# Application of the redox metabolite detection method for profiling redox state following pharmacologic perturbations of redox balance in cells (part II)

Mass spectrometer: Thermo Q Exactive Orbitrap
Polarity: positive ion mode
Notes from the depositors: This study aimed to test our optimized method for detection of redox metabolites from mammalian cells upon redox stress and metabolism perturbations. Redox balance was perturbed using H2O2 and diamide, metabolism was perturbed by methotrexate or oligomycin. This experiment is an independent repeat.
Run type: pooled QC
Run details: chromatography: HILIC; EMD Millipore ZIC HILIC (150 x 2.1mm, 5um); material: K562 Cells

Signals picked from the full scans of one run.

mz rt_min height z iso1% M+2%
233.063 8.80 1.8e5 - - -
87.079 8.80 1.8e5 - - -
72.056 8.80 1.7e5 - - -
132.066 8.83 1.7e7 1 5 -
86.060 8.83 7.8e5 - - -
114.055 8.83 3.3e5 - - -
170.033 8.83 3.1e5 - - -
129.066 8.87 3.1e6 1 5 -
136.048 8.87 1.3e6 - - -
154.047 8.87 6.0e5 - - -
365.146 8.87 2.5e5 - - -
185.963 8.87 2.0e5 - - -
154.059 8.91 2.2e6 - - -
141.999 8.91 4.1e5 - - -
230.096 8.91 2.3e5 - - -
252.077 8.91 2.1e5 - - -
176.092 8.91 1.8e5 - - -
203.053 8.94 1.5e7 1 6 1
232.043 8.94 1.0e6 1 12 -
193.095 8.94 7.8e5 1 10 -
244.079 8.94 7.3e5 - - -
383.116 8.94 4.3e5 - - -
219.026 8.94 3.4e5 - - -
297.057 8.94 1.9e5 - - -
316.188 8.94 1.8e5 - - -
128.953 8.94 1.8e5 - - -
234.077 8.98 9.3e6 1 7 4
170.058 8.98 2.6e6 - - -
178.059 8.98 1.4e6 1 6 -
214.032 8.98 8.3e5 - - -
377.050 8.98 3.0e5 - - -
198.097 8.98 3.0e5 - - -
192.040 8.98 2.9e5 - - -
261.121 8.98 1.7e5 - - -
250.051 9.02 1.5e6 1 7 6
348.070 9.02 3.4e5 - - -
175.119 9.02 2.3e5 - - -
146.980 9.02 2.2e5 - - -
169.058 9.05 1.9e7 1 5 1
151.048 9.05 2.6e6 1 5 -
